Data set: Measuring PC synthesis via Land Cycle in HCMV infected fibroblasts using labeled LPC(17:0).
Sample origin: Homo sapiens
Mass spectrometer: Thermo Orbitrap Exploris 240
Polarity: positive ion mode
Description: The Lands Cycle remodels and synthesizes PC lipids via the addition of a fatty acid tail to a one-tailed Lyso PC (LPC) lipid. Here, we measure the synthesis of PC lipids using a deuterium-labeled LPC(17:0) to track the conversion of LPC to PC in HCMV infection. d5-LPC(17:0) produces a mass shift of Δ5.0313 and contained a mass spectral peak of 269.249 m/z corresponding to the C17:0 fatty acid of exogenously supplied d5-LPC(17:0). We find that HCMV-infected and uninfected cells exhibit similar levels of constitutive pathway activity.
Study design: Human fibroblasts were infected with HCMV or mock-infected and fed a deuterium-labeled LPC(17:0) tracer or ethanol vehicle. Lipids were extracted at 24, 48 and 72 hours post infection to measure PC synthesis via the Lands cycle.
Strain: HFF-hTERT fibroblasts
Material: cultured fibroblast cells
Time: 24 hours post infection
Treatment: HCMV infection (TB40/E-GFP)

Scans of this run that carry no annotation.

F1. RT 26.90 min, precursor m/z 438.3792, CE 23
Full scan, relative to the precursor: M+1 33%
69.0467 34
75.0772 33
89.0598 33
124.1095 32
202.0890 57
239.1490 100
271.9689 31
272.1436 29
288.7654 30

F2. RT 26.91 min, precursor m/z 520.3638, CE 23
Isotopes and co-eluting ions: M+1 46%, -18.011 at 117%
81.8890 100
407.4546 95
433.4534 92
479.6708 88

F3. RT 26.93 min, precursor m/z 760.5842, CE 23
184.0733 100
239.0951 28
299.0616 83
300.0609 45
301.0603 34
355.0702 28
417.0363 30
430.0894 29
431.0864 58
505.1054 54

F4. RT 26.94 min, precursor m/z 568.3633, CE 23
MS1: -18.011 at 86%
69.1735 81
69.7842 84
70.2349 79
91.5069 86
112.8064 85
113.7670 74
128.9197 95
449.4935 85
465.6393 100
509.0678 77

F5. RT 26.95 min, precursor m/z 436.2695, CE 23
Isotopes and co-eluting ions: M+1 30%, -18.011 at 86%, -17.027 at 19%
145.0191 82
163.1050 100
218.2750 92
252.0433 97
256.0927 95
272.9214 84

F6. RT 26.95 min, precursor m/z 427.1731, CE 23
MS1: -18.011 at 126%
148.1322 5
188.9730 5
255.0655 5
427.1729 100

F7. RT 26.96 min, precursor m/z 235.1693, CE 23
92.1016 1
235.1692 100

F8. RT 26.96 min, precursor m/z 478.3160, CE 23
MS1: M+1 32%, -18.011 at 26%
54.4912 90
58.7542 89
64.5703 99
84.6678 95
93.8103 100
138.1366 81
204.6592 84
249.3512 88
270.2234 90
388.5569 90

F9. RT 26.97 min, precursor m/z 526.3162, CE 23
89.0597 66
104.8553 31
133.0859 44
173.9315 34
327.2024 100
409.9004 30
413.4488 33
431.8482 32
441.1293 30
441.2234 32

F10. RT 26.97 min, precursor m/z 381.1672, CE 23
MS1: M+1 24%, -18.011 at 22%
60.0384 2
117.9732 2
381.1672 100

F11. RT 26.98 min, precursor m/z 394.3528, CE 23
56.0868 64
67.0804 58
84.0715 56
154.0443 65
317.7837 59
394.3512 100

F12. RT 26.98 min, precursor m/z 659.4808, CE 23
76.0413 35
89.0597 100
97.1012 38
133.0857 58
177.9348 36
215.8918 36
299.9151 42
303.9449 38
567.8913 39

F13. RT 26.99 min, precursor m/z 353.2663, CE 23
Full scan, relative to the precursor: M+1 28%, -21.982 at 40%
54.9662 2
70.9861 2
122.0395 2
155.1586 2
257.8069 2
310.2382 2
353.2662 100

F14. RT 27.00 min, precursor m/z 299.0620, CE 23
62.0638 30
70.9537 35
90.1168 31
90.8858 32
111.9487 37
218.1977 32
225.1274 100
299.0619 77

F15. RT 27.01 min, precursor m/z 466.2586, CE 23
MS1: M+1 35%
51.0530 100
170.1477 82
190.1109 91
434.8933 82

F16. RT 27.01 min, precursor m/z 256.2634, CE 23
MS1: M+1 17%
256.2632 100

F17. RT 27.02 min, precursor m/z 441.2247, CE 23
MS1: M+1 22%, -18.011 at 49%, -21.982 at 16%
56.0358 1
122.1025 1
126.1092 1
158.9942 1
201.9458 1
276.2929 1
280.2841 1
441.2245 100

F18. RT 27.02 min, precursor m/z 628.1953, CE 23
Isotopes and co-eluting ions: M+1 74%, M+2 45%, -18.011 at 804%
69.9808 76
75.8787 65
123.1297 100
196.0205 70
349.9387 75
354.3470 70

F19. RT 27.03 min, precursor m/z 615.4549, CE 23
133.0862 91
159.8524 88
177.8522 78
181.8418 100
221.1396 86
224.9773 80
318.2270 85

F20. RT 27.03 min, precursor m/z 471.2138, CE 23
100.0558 6
126.0377 5
290.6807 5
385.7766 7
471.2148 100

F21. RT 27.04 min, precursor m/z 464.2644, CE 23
64.0879 95
72.0198 88
109.0902 100
236.8387 86

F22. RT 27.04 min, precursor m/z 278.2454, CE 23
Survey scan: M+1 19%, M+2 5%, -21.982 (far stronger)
107.9290 4
187.0538 4
278.2455 100

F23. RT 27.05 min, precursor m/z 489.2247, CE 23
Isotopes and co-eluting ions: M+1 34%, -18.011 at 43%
84.8821 3
89.0604 2
104.0045 2
105.8667 2
203.1073 2
231.0389 2
288.7685 2
365.9619 2
489.2250 100

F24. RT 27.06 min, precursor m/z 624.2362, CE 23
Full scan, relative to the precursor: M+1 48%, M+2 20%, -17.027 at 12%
96.9362 73
111.8913 78
239.0954 100
257.7574 81

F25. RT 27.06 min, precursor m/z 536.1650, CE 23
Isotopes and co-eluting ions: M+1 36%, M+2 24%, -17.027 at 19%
107.1483 21
112.9834 23
139.1726 25
180.0072 23
214.1965 26
281.0522 51
299.0615 100
415.0392 27
445.2177 25

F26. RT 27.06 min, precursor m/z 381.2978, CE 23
172.1165 5
225.2750 6
249.9590 5
253.1778 6
285.9833 5
331.4124 6
368.3482 6
381.2974 100

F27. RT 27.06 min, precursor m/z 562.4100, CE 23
89.0599 100
164.0487 91
177.2137 96
189.0798 88
220.9997 87

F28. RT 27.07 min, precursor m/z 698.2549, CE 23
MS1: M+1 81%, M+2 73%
107.9668 68
221.0849 61
225.0424 41
239.0957 68
295.1037 100
299.0609 48
349.0451 42
369.1216 92
402.8677 37
428.1768 38

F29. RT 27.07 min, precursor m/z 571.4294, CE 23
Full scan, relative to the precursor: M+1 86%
133.0860 98
199.9148 96
260.3155 88
370.9062 100
516.2091 94

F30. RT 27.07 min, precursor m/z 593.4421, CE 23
132.0868 97
151.1777 81
172.1196 100
263.0062 76
348.2196 92

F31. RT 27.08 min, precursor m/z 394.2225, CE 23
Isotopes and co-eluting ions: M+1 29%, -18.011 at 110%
58.0266 100
70.8974 79
209.1181 92
361.7701 91

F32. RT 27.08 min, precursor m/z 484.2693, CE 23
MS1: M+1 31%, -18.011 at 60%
76.0185 11
78.0192 11
136.9371 11
330.1501 12
398.2627 12
467.3549 19
484.2743 100

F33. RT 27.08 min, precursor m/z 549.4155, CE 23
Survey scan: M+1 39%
59.9315 55
61.3136 58
63.4221 67
74.7460 53
79.3808 62
95.1923 53
117.3020 53
133.0858 100
352.7430 63
494.6444 53

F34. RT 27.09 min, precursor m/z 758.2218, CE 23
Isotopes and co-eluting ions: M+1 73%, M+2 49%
184.0735 13
221.0846 16
239.0946 23
281.0511 30
299.0616 100
355.0696 43
359.0282 50
415.0367 41
429.0886 58
503.1069 58

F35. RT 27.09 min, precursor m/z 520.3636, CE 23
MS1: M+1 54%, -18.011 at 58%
56.0614 100
174.0633 84
275.9847 100
502.7686 83
509.7315 99

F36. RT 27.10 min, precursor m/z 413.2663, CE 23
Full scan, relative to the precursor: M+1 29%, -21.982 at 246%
75.0448 1
84.0813 1
189.0160 1
301.1409 8
413.2661 100

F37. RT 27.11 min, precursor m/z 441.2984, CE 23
117.9381 7
135.0851 8
206.1207 7
250.0870 8
250.8369 7
311.3522 7
335.6922 8
441.2962 100

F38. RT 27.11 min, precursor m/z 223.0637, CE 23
73.9821 14
148.1565 15
203.7672 13
223.0639 100

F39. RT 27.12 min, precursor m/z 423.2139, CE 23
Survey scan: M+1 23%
51.9347 2
70.9968 2
82.0471 2
262.8529 2
358.4058 2
423.2141 100

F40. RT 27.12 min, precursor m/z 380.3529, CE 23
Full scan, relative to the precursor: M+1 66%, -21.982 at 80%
77.0154 3
211.9518 4
248.2481 3
279.7355 3
380.3524 100

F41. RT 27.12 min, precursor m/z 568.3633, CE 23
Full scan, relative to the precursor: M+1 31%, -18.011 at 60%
78.0090 72
103.9841 77
111.0238 75
201.1624 79
234.0795 76
270.7843 78
273.0997 79
296.2943 93
478.7496 100
546.6049 88

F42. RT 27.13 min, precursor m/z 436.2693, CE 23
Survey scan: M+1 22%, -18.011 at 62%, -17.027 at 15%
51.0288 86
56.9786 91
91.8901 100
152.1473 90

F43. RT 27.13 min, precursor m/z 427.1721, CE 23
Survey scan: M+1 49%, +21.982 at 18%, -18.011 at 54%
57.9954 4
76.8870 5
107.9664 5
153.8828 4
186.8732 4
371.2216 13
373.0062 4
427.1726 100

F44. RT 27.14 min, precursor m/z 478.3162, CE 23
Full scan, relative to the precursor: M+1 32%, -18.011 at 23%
57.9837 93
73.9567 95
108.9027 77
172.2222 87
396.0280 100

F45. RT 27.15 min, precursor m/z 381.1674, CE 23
62.0771 2
72.9617 2
140.8254 2
236.8909 2
381.1671 100

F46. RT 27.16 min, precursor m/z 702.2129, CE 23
81.0560 83
95.9709 85
113.9283 69
163.9770 69
227.8879 68
253.7320 71
258.0576 73
336.0052 66
355.0700 100
364.1451 72

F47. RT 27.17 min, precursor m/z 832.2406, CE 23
221.0842 13
239.0953 15
281.0511 14
299.0622 40
355.0702 100
359.0290 12
415.0367 10
429.0892 18
503.1065 12
617.3991 8

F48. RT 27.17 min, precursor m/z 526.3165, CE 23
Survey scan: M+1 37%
156.0941 70
177.1396 78
266.0130 67
299.8630 75
327.2019 100
379.7598 68
426.0320 69
518.0671 71

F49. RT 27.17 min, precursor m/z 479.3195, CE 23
92.0088 83
156.1948 96
194.1846 96
276.9752 100

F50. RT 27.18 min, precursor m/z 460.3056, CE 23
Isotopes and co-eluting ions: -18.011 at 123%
74.7447 81
80.0764 77
87.2752 89
111.8287 82
126.5212 100
182.0595 98
223.6101 85
267.3764 91
363.4792 96

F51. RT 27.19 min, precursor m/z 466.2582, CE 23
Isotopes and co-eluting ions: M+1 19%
110.1300 100
152.0693 79
198.9255 78
295.1598 85
450.0269 82

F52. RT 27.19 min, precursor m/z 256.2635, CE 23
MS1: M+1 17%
256.2632 100

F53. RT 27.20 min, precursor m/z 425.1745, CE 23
83.9878 10
113.0000 11
152.9913 11
276.0039 11
299.2191 10
308.7433 11
360.1045 14
400.1076 11
425.1749 100

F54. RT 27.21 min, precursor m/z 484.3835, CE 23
81.8666 50
84.8855 52
152.8751 54
286.7285 52
312.1104 58
428.2876 100
467.3579 64

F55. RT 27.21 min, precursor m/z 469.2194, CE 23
90.9191 9
376.1433 9
469.2201 100

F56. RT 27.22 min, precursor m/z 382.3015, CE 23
202.0657 11
227.0974 6
382.3015 100

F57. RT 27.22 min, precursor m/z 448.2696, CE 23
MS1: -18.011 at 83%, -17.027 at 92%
127.8320 86
158.0484 87
172.0596 88
247.8438 85
402.8111 100
443.9529 82

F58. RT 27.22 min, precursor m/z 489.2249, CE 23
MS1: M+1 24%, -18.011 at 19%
59.9815 2
65.9468 2
78.9551 2
173.8867 2
190.2304 2
298.7790 2
377.1893 3
384.7222 2
489.2251 100

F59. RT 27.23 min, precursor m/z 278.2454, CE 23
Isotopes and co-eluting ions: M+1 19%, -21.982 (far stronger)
76.0564 14
149.0234 29
278.2455 100

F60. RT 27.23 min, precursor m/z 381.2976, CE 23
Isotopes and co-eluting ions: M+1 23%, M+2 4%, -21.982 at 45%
68.0718 1
79.0567 1
81.9815 1
97.8838 1
146.1270 1
157.9392 1
202.0890 3
340.9433 1
349.3188 1
381.2976 100

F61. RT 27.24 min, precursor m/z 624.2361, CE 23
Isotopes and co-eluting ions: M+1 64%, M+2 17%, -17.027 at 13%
71.8888 57
97.1047 53
202.0890 94
221.0845 100
239.0947 97
246.9184 63
269.1014 56
275.1131 57
295.1037 60
579.7337 51

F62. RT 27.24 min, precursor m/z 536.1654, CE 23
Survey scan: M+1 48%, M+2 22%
167.1370 28
202.0657 42
281.0509 28
299.0623 100
414.6808 31
415.0363 31
441.4347 27
458.0886 27
496.7880 34
503.1068 40

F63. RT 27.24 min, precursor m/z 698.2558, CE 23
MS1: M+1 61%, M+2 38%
89.0219 29
191.8581 27
195.8526 29
221.0842 48
239.0949 100
244.7690 28
295.1045 67
369.1239 59
542.9581 42
589.7557 27

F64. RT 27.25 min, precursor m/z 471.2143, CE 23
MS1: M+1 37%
68.9820 7
182.2195 7
237.1338 6
332.6866 6
471.2148 100

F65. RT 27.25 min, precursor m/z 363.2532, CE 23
69.9670 82
106.9583 84
124.0234 79
170.8477 84
177.0154 100
210.7965 84
233.0547 86

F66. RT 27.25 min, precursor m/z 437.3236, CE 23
89.0569 6
183.2027 6
269.7276 7
279.8250 6
281.8657 7
301.2119 10
385.4302 6
402.8488 7
437.3239 100

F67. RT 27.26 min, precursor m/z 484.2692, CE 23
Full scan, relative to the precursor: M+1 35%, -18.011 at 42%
85.0453 11
89.0598 19
195.7640 11
203.7830 11
373.0341 13
422.3704 12
467.3564 17
484.2743 100

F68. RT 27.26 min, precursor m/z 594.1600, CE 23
91.0918 90
124.8891 100
202.0599 99
243.1998 89

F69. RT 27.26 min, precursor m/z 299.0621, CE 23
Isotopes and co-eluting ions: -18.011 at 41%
128.1618 36
225.1279 100
299.0620 92

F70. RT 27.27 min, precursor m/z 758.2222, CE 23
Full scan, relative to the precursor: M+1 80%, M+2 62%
167.0556 12
221.0847 13
239.0951 15
281.0508 31
299.0615 100
355.0699 42
359.0287 35
415.0363 34
429.0885 51
503.1068 51

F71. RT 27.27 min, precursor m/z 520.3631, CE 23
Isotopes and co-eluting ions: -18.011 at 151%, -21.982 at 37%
61.0507 58
100.0730 51
202.0889 100
322.1188 50

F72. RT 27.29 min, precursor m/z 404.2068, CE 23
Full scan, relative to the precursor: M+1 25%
63.2999 74
65.2894 76
69.2129 100
70.3955 74
125.6054 75
148.9961 87
179.7512 80
216.6259 85
238.8979 75
308.5324 76

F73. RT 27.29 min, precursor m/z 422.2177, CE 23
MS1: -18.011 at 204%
59.9161 83
87.9172 100
94.1061 86
205.0536 95
205.1893 99
210.2632 100
315.9371 95
397.7852 89

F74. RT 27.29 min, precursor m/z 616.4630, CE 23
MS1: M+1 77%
89.0595 89
115.9950 54
190.7926 52
202.0889 100
350.3869 65
399.9545 60
474.7138 55
543.6180 49
599.4395 74

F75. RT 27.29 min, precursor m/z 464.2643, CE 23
145.8318 100
173.8969 83
183.9174 87
185.9749 90
257.9216 82
261.9882 92

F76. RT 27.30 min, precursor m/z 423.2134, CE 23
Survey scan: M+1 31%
88.9781 2
89.0598 3
120.0794 2
161.0166 2
292.7509 2
312.3800 3
319.6960 2
334.7338 2
423.2140 100

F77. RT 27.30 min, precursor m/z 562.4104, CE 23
72.4040 88
72.6450 85
86.1877 87
97.3823 83
135.7374 88
226.4442 100
282.2660 89

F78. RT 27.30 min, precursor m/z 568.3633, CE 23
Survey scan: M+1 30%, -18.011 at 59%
80.0717 83
229.7982 81
307.0890 95
319.7162 100
327.1608 93
378.2887 76

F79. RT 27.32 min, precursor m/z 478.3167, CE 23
59.9751 100
86.0134 79
139.1453 85
302.8212 90

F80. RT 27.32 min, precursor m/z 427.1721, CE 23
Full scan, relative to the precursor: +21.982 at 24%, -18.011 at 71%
54.9518 4
100.0980 5
108.0489 5
123.0309 5
170.0996 4
233.1037 5
310.3419 5
354.3364 5
427.1727 100

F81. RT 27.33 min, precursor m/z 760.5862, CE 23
184.0731 100
221.0848 37
281.0514 31
299.0619 79
300.0626 36
301.0593 47
361.0258 29
430.0892 33
431.0856 48
505.1071 36

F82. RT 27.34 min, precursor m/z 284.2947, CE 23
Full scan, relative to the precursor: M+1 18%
284.2945 100

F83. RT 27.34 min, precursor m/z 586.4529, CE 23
89.0597 67
98.9494 50
133.0858 100
184.0479 59
290.8324 53
296.0766 59
348.8030 51
569.4274 78

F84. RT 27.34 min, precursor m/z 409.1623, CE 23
65.3622 8
78.7927 7
83.3824 7
99.5330 6
168.8662 7
409.1612 100

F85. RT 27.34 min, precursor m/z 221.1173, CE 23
54.0201 4
55.8963 4
90.9767 13
93.0245 5
100.9396 4
164.1082 5
165.9524 5
191.2270 6
221.1171 100

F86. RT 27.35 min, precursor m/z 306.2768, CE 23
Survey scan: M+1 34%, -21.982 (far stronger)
108.1638 11
114.1181 10
147.5310 10
306.2764 100

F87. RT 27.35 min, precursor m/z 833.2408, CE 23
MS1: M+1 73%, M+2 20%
91.1120 23
193.0397 25
355.0708 100
356.0714 48
357.0688 60
419.3182 21
537.1591 25
547.7722 23
747.4918 80
798.7770 27

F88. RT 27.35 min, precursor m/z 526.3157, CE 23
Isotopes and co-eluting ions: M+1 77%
237.1752 40
240.0878 44
294.8287 50
327.2018 100

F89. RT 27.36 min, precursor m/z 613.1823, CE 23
71.8769 22
83.8941 25
91.0142 26
124.9119 26
355.0702 30
356.0699 51
357.0682 100
358.0691 76
427.9161 29

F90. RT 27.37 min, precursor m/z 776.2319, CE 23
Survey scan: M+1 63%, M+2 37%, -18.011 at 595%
184.0738 83
299.0624 43
355.0712 86
359.0309 34
473.8553 33
547.6927 38
565.6805 26
591.5346 100
751.9496 29

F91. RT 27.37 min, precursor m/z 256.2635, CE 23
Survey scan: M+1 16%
256.2632 100

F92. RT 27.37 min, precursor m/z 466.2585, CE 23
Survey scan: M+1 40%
161.0992 52
183.8457 56
188.1603 50
202.0657 100
211.2182 68

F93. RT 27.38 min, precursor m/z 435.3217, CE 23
74.1053 74
90.0100 84
183.8175 100
206.9082 83
349.0996 93
405.7232 92
417.2534 94

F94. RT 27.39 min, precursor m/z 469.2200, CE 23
162.0019 6
164.8959 6
461.6879 7
469.2193 100

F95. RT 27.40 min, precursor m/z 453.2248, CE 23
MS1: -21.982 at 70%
85.0666 9
107.0997 8
113.1177 7
130.1730 8
138.0375 7
244.7308 8
274.0063 8
364.0763 8
392.7931 8
453.2238 100

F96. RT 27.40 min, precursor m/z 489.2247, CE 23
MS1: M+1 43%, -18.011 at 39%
60.9514 2
64.9679 2
88.9523 3
108.0333 2
133.0781 2
209.0273 2
323.3040 3
418.9958 4
433.2516 6
489.2257 100

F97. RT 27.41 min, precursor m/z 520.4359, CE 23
56.9652 98
73.1007 86
73.9271 90
90.9348 85
97.9095 100
219.9785 88

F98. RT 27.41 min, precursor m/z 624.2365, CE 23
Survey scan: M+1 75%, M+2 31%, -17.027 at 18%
73.0755 69
104.9295 73
110.8827 67
209.8685 83
295.1028 100
360.8604 77
482.4330 72
540.7443 73
548.0276 68
616.1212 68

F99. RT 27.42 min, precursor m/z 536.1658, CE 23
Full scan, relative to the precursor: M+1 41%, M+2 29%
57.9408 22
89.9782 23
118.0607 23
166.0098 24
238.0399 22
281.0507 41
299.0616 100
376.7482 25
415.0364 57

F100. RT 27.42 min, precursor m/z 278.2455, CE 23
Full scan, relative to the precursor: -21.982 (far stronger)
54.0229 16
79.0151 14
149.0233 100
167.0338 31
278.2459 69
